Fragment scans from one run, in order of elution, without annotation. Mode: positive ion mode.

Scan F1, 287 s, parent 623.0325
- >33%: 477.989 540.006 558.016 623.032
- 8-33%: 331.954 351.958 393.970 413.976 415.971 455.987 475.995 541.008
- <8%: 289.944 457.983

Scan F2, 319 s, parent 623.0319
- >33%: 477.989 540.006 558.017 623.032
- 8-33%: 331.953 351.959 393.970 413.977 415.973 455.987 475.995 541.011
- <8%: 289.944 457.984

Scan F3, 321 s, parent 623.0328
- >33%: 477.989 540.006 558.017 623.032
- 8-33%: 289.943 331.955 393.971 413.975 415.971 455.984 475.992 541.012
- <8%: 351.961 353.959

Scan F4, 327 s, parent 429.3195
- >33%: 324.330 429.319
- <8%: 81.072 176.065 325.334 427.301

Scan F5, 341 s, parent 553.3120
- >33%: 307.110 363.171
- 8-33%: 251.048 308.112 364.176 419.237 475.309
- <8%: 252.056

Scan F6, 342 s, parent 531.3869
- >33%: 363.172 531.389
- 8-33%: 107.966 307.108 419.236
- <8%: 251.052 364.170

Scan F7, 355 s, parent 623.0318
- >33%: 540.006 623.033
- 8-33%: 393.970 413.976 415.974 455.986 475.995 477.989 541.009 558.018
- <8%: 289.944 331.956 351.959 353.955

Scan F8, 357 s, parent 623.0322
- >33%: 540.006 623.032
- 8-33%: 331.954 393.970 413.976 415.972 455.988 475.994 477.988 541.013 558.017
- <8%: 351.960 353.956 457.985

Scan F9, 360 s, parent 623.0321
- >33%: 477.989 540.006 558.016 623.032
- 8-33%: 331.951 393.971 413.977 415.972 455.988 475.995 541.008
- <8%: 287.949 351.959 353.954

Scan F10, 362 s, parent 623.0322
- >33%: 477.988 540.005 558.016 623.032
- 8-33%: 331.955 393.970 413.975 415.971 455.988 475.995 541.009
- <8%: 289.943 351.960 457.985

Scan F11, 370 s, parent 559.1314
- >33%: 559.133
- 8-33%: 301.211 357.066
- <8%: 107.967 181.085 186.996 223.062 225.051 269.864 283.275 301.063 356.079 374.102 519.259

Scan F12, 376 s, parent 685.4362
- >33%: 685.439
- 8-33%: 107.966 519.255 622.031
- <8%: 623.030

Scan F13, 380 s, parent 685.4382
- >33%: 685.438
- 8-33%: 622.022
- <8%: 184.888 519.268

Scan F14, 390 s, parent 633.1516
- >33%: 633.148
- 8-33%: 73.047 357.067
- <8%: 184.886 225.042 237.109 285.006 287.008 300.067 355.069 356.071 631.454

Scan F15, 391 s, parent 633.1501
- >33%: 633.151
- 8-33%: 287.004
- <8%: 91.058 176.068 223.061 224.063 225.061 299.058 300.065 355.078 356.072 357.070 361.030 373.104

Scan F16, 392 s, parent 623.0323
- >33%: 540.006 623.033
- 8-33%: 393.971 413.976 415.975 455.988 475.993 477.989 541.010 558.015
- <8%: 331.953 351.961 353.957 559.021

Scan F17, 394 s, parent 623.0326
- >33%: 477.990 540.006 558.017 623.032
- 8-33%: 331.953 351.960 393.971 413.978 415.974 455.987 475.993 541.009
- <8%: 289.943 457.985

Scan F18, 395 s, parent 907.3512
- >33%: 907.351
- <8%: 124.087 162.908 247.168 415.184 887.373

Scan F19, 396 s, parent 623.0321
- >33%: 477.989 540.005 623.032
- 8-33%: 331.953 393.970 413.976 415.971 455.987 475.993 541.007 558.014
- <8%: 289.940 351.958 457.982

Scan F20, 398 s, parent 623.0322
- >33%: 477.990 540.005 558.016 623.032
- 8-33%: 331.954 393.971 413.976 415.969 455.987 475.995 541.005
- <8%: 329.957 351.961 457.983

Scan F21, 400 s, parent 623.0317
- >33%: 477.989 540.006 623.033
- 8-33%: 289.944 331.952 393.970 413.977 415.972 455.987 475.993 541.012 558.016
- <8%: 351.962 457.982

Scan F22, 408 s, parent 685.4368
- >33%: 685.436
- <8%: 107.966 184.888 269.867 355.074 369.793 422.145

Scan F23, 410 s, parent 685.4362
- >33%: 685.436
- <8%: 132.103 184.888 223.061 284.813 290.140 302.826 311.144 355.073 359.032 371.104 385.187 519.260 683.427

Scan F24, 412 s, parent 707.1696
- >33%: 707.168
- 8-33%: 356.069 357.073 359.027
- <8%: 223.059 284.817 285.009 300.064 301.059 355.066 358.064 369.801 551.323 663.452

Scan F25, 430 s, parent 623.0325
- >33%: 477.989 540.005 558.015 623.032
- 8-33%: 331.953 393.972 413.976 415.973 455.985 475.992 541.013
- <8%: 289.943 351.958 457.982

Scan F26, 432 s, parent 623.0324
- >33%: 540.006 623.031
- 8-33%: 331.952 393.971 413.975 415.970 455.985 475.996 477.990 558.017
- <8%: 289.942 291.939 351.958 541.011

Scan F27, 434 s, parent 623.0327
- >33%: 540.005 623.033
- 8-33%: 331.952 393.970 413.975 415.970 455.987 475.996 477.988 541.012 558.016
- <8%: 291.939 351.961 353.955

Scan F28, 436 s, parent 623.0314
- >33%: 540.007 558.016 623.032
- 8-33%: 393.969 413.978 415.970 455.987 457.986 475.992 477.990 541.005
- <8%: 184.890 331.951 351.961

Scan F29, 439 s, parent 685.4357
- >33%: 685.435
- <8%: 184.888

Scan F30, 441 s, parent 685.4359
- >33%: 685.436
- <8%: 184.891

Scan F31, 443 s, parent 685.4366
- >33%: 685.437

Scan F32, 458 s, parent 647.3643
- >33%: 647.362
- 8-33%: 107.968 196.990
- <8%: 86.097 175.030 181.084 269.866 337.105 559.527 560.527 608.425 644.581 645.427 645.573

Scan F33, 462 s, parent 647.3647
- >33%: 647.364
- <8%: 107.967 179.067 196.991 211.092 284.812 285.130 559.507 588.560 608.427 644.489 645.485

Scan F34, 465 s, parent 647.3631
- >33%: 647.367
- 8-33%: 608.417
- <8%: 107.966 123.041 181.080 184.890 196.991 211.095 269.864 323.146 380.273 559.517 645.483

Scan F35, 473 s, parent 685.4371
- >33%: 685.437
- <8%: 685.307

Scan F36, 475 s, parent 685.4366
- >33%: 685.436

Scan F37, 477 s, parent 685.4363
- >33%: 685.436

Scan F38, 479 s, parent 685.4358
- >33%: 685.435

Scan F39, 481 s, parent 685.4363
- >33%: 685.436

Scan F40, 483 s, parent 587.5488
- >33%: 587.547
- 8-33%: 107.966 585.449
- <8%: 184.889 196.992 197.085 245.081 318.917 500.989 543.902 561.925 565.921 579.927 585.541

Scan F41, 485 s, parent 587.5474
- >33%: 587.548
- 8-33%: 123.040 585.451
- <8%: 104.991 162.051 207.104 226.121 235.128 318.916 339.143 357.151 519.266 565.903 579.929

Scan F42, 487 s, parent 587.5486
- >33%: 587.548
- <8%: 176.067 184.888 195.098 209.077 253.106 259.055 318.922 355.931 547.900 562.916 565.916 585.445

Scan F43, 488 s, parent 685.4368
- >33%: 685.436

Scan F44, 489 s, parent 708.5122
- >33%: 495.265 551.329 552.335 607.392 608.394 663.452 664.456
- 8-33%: 439.199 496.269 553.342 609.399 665.467
- <8%: 440.198 497.274

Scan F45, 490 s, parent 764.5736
- >33%: 102.128 685.438
- 8-33%: 686.439
- <8%: 103.131 107.966 687.439

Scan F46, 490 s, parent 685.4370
- >33%: 685.437

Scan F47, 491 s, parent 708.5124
- >33%: 495.267 551.329 552.333 607.392 608.395 663.454
- 8-33%: 439.206 496.274 553.337 664.456 665.459
- <8%: 196.993 609.394

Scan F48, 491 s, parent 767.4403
- >33%: 685.438 686.439
- 8-33%: 102.128 687.445

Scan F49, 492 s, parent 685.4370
- >33%: 685.437

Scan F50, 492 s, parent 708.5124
- >33%: 495.267 551.329 552.333 607.391 608.396 663.459 664.463
- 8-33%: 439.208 496.270 553.336 609.395 665.471
- <8%: 440.207 497.269

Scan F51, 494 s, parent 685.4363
- >33%: 685.436

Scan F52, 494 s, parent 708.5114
- >33%: 495.270 551.326 552.334 607.391 608.392 663.453
- 8-33%: 439.198 496.264 497.269 664.456 665.461
- <8%: 553.332 609.394

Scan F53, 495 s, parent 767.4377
- >33%: 685.435 686.439
- 8-33%: 102.128 687.442

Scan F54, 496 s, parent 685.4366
- >33%: 685.436

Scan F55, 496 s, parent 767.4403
- >33%: 685.438 686.439
- 8-33%: 102.127 687.443

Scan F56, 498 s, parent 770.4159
- >33%: 685.439 686.442
- 8-33%: 687.444

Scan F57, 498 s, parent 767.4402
- >33%: 685.438 686.440
- 8-33%: 102.128
- <8%: 687.443

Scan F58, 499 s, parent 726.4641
- >33%: 685.438 686.441
- 8-33%: 687.445

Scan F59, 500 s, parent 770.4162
- >33%: 685.435 686.441
- 8-33%: 687.441

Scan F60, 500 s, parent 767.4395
- >33%: 685.437 686.440
- 8-33%: 102.128 687.445

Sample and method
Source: Akkermansia muciniphila
MS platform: impact HD
Extract: methanol-water (1:1)
Setting: anaerobic
Strain: ATCC BAA-835
Time: 48 h
Material: bacterial culture
Treatment: no compound mix (control)
Medium: diluted BHI
Title: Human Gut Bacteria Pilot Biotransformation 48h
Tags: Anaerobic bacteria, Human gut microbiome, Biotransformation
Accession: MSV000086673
